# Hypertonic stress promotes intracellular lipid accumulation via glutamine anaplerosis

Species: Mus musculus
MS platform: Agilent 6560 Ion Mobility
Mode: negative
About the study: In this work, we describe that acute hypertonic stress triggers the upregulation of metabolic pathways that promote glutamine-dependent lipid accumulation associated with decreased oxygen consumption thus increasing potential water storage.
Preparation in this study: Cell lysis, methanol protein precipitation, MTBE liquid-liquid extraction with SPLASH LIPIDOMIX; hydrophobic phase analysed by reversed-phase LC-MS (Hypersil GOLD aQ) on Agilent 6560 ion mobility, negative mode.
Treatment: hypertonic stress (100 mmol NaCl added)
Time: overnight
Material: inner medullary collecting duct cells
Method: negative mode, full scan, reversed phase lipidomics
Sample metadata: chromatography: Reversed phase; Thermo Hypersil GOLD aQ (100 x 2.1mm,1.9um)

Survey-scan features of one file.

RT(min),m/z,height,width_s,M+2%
9.60,845.051,8.5e3,321,-
9.60,907.055,8.1e3,217,-
9.60,917.057,8.1e3,244,-
9.60,923.056,8.1e3,316,-
9.60,905.055,8.0e3,317,-
9.60,953.060,7.8e3,240,-
9.60,965.060,7.7e3,321,-
9.62,613.028,1.1e4,140,-
9.62,577.027,1.1e4,330,-
9.62,575.028,1.0e4,158,-
9.62,901.543,9.7e3,5,-
9.62,771.044,9.4e3,321,-
9.62,897.055,8.9e3,241,-
9.64,313.008,1.0e4,10,-
9.64,799.048,8.9e3,330,-
9.64,158.976,8.7e3,8,-
9.65,375.007,9.8e3,173,-
9.67,379.012,1.0e4,18,-
9.69,267.006,9.7e3,11,-
9.69,266.988,9.6e3,9,-
9.69,263.003,8.9e3,16,-
9.69,292.999,8.3e3,14,-
9.70,489.019,1.1e4,139,-
9.70,471.017,1.0e4,77,-
9.72,369.003,1.2e4,21,-
9.72,325.001,1.1e4,22,-
9.72,327.004,1.0e4,44,-
9.74,239.059,1.3e4,8,-
9.74,247.000,1.2e4,324,-
9.74,165.041,8.8e3,7,-
9.74,211.000,8.0e3,86,-
9.75,276.998,1.1e4,27,-
9.75,244.985,1.0e4,5,-
9.75,347.008,9.5e3,19,-
9.77,808.535,1.1e4,17,-
9.77,305.006,1.0e4,22,-
9.77,245.002,9.1e3,5,-
9.77,214.994,8.4e3,14,-
9.79,337.027,9.9e3,4,-
9.79,218.988,9.6e3,17,-
9.80,263.010,8.6e3,10,-
9.80,170.988,8.1e3,91,-
9.82,283.004,1.1e4,32,-
9.82,867.518,8.0e3,7,-
9.82,834.550,7.9e3,17,-
9.84,754.502,1.4e4,8,-
9.84,242.991,1.4e4,23,-
9.84,437.018,1.3e4,349,-
9.84,254.988,1.2e4,18,-
9.84,429.016,1.1e4,212,-
9.84,343.004,8.9e3,9,-
9.84,212.997,8.8e3,25,-
9.85,244.997,9.4e3,11,-
9.85,233.004,8.7e3,180,-
9.87,738.507,1.1e4,8,-
9.87,274.999,1.0e4,48,-
9.87,232.985,7.9e3,62,-
9.89,453.018,9.4e3,9,-
9.89,369.034,8.5e3,21,-
9.90,379.010,1.2e4,38,-
9.94,173.045,8.9e3,14,-
9.99,820.569,1.5e4,16,-
10.02,263.003,9.5e3,16,-
10.05,443.019,9.4e3,14,-
10.07,315.007,1.2e4,64,-
10.07,818.552,1.0e4,19,-
10.09,846.585,1.8e4,22,-
10.09,717.514,1.5e4,7,-
10.09,475.020,1.1e4,293,-
10.10,264.992,1.3e4,134,-
10.10,511.023,1.1e4,120,-
10.10,367.009,1.1e4,329,-
10.10,385.011,1.1e4,228,-
10.10,216.992,9.0e3,79,-
10.10,251.010,8.9e3,15,-
10.10,223.001,8.7e3,10,-
10.12,226.997,1.5e4,278,-
10.12,274.999,1.1e4,42,-
10.14,817.502,2.1e4,17,-
10.14,371.010,1.2e4,84,-
10.14,321.008,1.2e4,221,-
10.14,218.988,8.9e3,22,-
10.15,369.008,1.2e4,18,-
10.15,303.003,1.0e4,45,-
10.15,375.007,8.8e3,8,-
10.15,311.005,8.3e3,37,-
10.15,265.009,7.8e3,53,-
10.17,459.018,1.1e4,301,-
10.17,244.997,1.1e4,24,-
10.17,491.015,8.4e3,8,-
10.17,754.504,8.2e3,12,-
10.19,230.988,1.1e4,62,-
10.19,295.003,1.0e4,41,-
10.20,299.002,1.3e4,89,-
10.20,296.996,9.1e3,6,-
10.20,212.997,8.7e3,17,-
10.20,774.529,7.8e3,23,-
10.22,879.502,1.3e4,9,-
10.22,505.019,1.3e4,324,-
10.22,844.572,1.1e4,34,-
